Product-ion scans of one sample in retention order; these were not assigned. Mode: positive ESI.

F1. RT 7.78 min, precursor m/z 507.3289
very strong	507.3304
strong	367.3234
medium	184.0701	293.2783	381.1911	504.3402	505.3130

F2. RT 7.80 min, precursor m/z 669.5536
very strong	184.0726	346.2720
strong	347.2739
weak	348.2759

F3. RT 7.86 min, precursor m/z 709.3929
very strong	184.0721
strong	299.1481	467.3688
medium	109.0998	124.9978	155.0085	155.1051	185.0750	229.1433	243.0269	313.2713	314.2733	337.2056	397.1292	471.1568

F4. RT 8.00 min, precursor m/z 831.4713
very strong	184.0726	831.4726
strong	575.4986
medium	207.9982	507.4105	575.2274	576.4979	577.5155	651.5319	829.5103
weak	286.9879	313.2763	338.2759	478.3253	645.4817	647.4968	652.3550	659.3776

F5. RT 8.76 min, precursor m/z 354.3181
very strong	184.0725	264.2686
strong	125.0006
medium	86.0952	99.0640	113.0778	148.0863	230.1382	265.2697

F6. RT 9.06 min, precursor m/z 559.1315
very strong	559.1308
medium	184.0728	225.0611	283.0519	294.1544	355.0701	357.0627	358.0682	517.4473
weak	281.0489	356.0653

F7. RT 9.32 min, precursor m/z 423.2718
very strong	423.2732
medium	86.0960	125.0019	163.0148	184.0721	351.2510
weak	109.0660	181.0271	187.0029	379.3228	390.3484

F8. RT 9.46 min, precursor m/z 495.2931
very strong	495.2927
strong	423.2699
medium	184.0716	493.3508
weak	181.0811	249.1136	396.3842	424.2705

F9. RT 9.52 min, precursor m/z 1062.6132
very strong	597.4888	598.4904
strong	220.0382
medium	250.0474	466.1358	599.4963	816.5183	817.5146	818.5284	1062.6155
weak	846.5272	1044.5903

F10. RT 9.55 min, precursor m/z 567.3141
very strong	567.3137
strong	495.2939
medium	284.2961	311.2959	423.2644	425.3965	496.2955
weak	184.0709	239.0579	282.2809	283.2612	285.2962	310.3107	312.3265	426.4144	467.3714	497.2993	530.5526	564.6071	565.3738

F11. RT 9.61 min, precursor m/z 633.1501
very strong	633.1505
medium	223.0607	355.0652	356.0694	357.0679
weak	73.0455	184.0732	224.0644	225.0601	266.9923	281.0556	282.0525	283.0493	283.2673	286.0160	299.0600	301.0579	352.2995	358.0702	359.0278	630.5396	631.5451

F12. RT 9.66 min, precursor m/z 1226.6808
very strong	599.5027	600.5059
strong	818.5339
medium	220.0353	250.0473	286.0662	601.5093	628.1832	819.5335	848.5421	1226.6759

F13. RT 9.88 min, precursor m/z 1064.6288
very strong	599.5037
strong	600.5070	818.5340
medium	220.0358	263.2373	466.1316	601.5089	819.5405
weak	152.0707	250.0458	1064.6345

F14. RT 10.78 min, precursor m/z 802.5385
very strong	184.0727	802.5444
strong	146.9807	521.3109	597.4843	619.4705	620.4743	743.4654	744.4655
medium	86.0972	522.3059	598.4944	621.4782	633.5073	745.4730	784.5845
weak	185.0759	465.2334	502.3232	523.3193	658.5894	800.5656

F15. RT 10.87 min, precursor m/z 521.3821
very strong	184.0726	521.3817
strong	271.1897	377.2626	411.3485	433.3249
medium	183.1739	265.1406	277.1413	293.1736	327.2580	355.2887	412.3515	518.3779	519.2973	519.3597

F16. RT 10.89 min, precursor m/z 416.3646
very strong	151.0747
strong	150.0672	152.0795	191.1061	416.3636
medium	177.0904
weak	164.0821	205.1221

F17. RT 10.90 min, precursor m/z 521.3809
very strong	521.3825
strong	184.0722	243.1580	383.3135	411.3490
medium	99.0818	137.1337	207.0339	244.1634	265.1403	384.3114	405.2994	412.3539	433.3397	519.3293	519.3687	519.4271

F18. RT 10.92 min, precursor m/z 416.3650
very strong	151.0741
strong	150.0662	416.3663
medium	135.0790	152.0827	163.0201	177.0899	184.0668	191.1070
weak	165.0935	188.9978	355.2796

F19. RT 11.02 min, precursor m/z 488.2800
very strong	486.4108
medium	283.2669	337.1575	485.3820	485.4691

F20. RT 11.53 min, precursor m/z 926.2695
very strong	355.0689
strong	184.0713	281.0504	299.0633	341.0189	356.0700	357.0697	359.0295	371.1003	372.0995	429.0897	430.0911
medium	147.0648	149.0406	223.0643	285.0080	300.0604	342.0163	373.0893	431.0791	445.1257	504.1045

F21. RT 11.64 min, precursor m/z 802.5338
very strong	146.9814	523.3295	743.4665	802.5394
strong	184.0726	524.3226	597.4778	619.4661	620.4713	623.5004	639.4870	744.4647	799.4752
medium	185.0729	265.2581	339.2841	640.5089	799.5727

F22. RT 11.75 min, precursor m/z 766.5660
very strong	184.0729
medium	120.9654	124.9991	164.0080	185.0772	195.0023	625.5114	723.4982
weak	186.0779	603.5417	604.5424	605.5463	626.5323	724.4864	725.5032

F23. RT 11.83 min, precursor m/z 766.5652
very strong	184.0725
strong	164.0087
medium	120.9639	185.0736	195.0014	603.4536	625.5144	626.5208	723.4929
weak	186.0802	459.2440	604.5548

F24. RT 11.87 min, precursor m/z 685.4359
very strong	685.4357

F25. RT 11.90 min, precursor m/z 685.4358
very strong	685.4355

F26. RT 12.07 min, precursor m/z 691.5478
very strong	691.5503
medium	478.3257	597.4822	687.7966	688.4662	689.5296
weak	575.5074	689.4119

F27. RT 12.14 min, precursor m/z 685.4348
very strong	615.4953	685.4384
strong	616.5001
weak	90.9742	123.0364	211.0906	221.1178	313.2805	323.1049	337.2771	339.1611	618.4998	683.3444	683.4595	683.5343

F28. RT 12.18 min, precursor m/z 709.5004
very strong	641.5114
strong	642.5166
medium	643.5112	706.4678	706.5742	707.1644	707.4761
weak	184.0711	197.0765	337.2756	707.4464	707.5592	707.5901

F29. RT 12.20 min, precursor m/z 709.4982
very strong	641.5137	642.5159
medium	90.9755	643.5264	706.1463	706.4853	706.5571	707.1650	707.5737
weak	707.4310

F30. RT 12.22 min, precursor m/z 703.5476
very strong	703.5461
strong	321.2396
medium	293.2075	447.3094	615.4907	616.5162	641.5109	642.5146	701.5263
weak	80.9484	213.9827	383.3062	448.3092	587.4617	588.4672	603.5356	700.5422	701.4307

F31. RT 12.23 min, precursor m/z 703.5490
very strong	703.5481
medium	293.2096	321.2409	447.3036	615.4955
weak	277.1792	293.1376	294.2150	322.2485	383.3174	425.3181	587.4731	593.5036	603.5299	616.5045	641.5198	701.3796	701.4135	701.5509

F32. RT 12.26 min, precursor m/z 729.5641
very strong	685.4371	729.5652
strong	184.0729	321.2388	447.3066	661.5367	686.4406
medium	123.1153	139.0741	439.3672	478.3323	501.3986	641.5153	662.5425	687.4518	727.5361

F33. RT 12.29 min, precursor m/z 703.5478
very strong	703.5469
medium	293.2092	321.2394	411.3509	419.2752	603.5444	615.4972	616.4966	617.5157
weak	95.0877	447.3038	561.4957

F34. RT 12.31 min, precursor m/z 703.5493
very strong	703.5472
medium	293.2065	321.2387	615.4946	616.5003
weak	322.2421	323.2517	419.2864	447.3156	593.5166

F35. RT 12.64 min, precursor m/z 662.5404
very strong	662.5406
strong	383.3211	405.2948	551.4998	573.4783
medium	552.5006	591.5025	660.4825	660.6124

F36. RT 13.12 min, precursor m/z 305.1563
very strong	305.1565
strong	303.1405
medium	167.9913	302.3023

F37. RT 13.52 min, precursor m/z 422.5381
very strong	131.0010
strong	112.9890	149.0125
medium	82.9786	98.9735	100.9921	151.0081	290.9379	313.9370	331.9560

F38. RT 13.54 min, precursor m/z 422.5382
very strong	131.0009
strong	149.0129
medium	82.9820	98.9770	100.9906	112.9904	214.9238	224.9143	256.9157	269.9396	292.9301	303.8310	331.9530	373.9609	393.9717	413.9868	415.9643

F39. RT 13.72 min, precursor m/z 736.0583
very strong	644.0105
strong	377.0146	622.0296	645.0143
medium	115.0355	131.0014	149.0127	316.9591	602.0231

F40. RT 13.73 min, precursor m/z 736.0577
very strong	644.0090
strong	131.0017	377.0164	622.0298
medium	115.0355	149.0129	602.0345	623.0258	645.0112	646.0101

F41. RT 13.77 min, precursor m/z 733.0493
very strong	622.0283	644.0114
medium	131.0011	377.0165	623.0282	645.0075
weak	112.9904

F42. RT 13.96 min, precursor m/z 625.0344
very strong	622.0288
strong	623.0319
medium	477.9893	540.0057
weak	558.0157

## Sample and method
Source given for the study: food metagenome
Instrument: maXis
Preparation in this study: Ethanol extraction; C18 reversed-phase UPLC with Bruker maXis Impact QTOF mass spectrometry.
Material: food
Extract: ethanol
Method: C18 RP-UPLC, Bruker maXis Impact QTOF
Study: ONR - Human Diet - QTOF
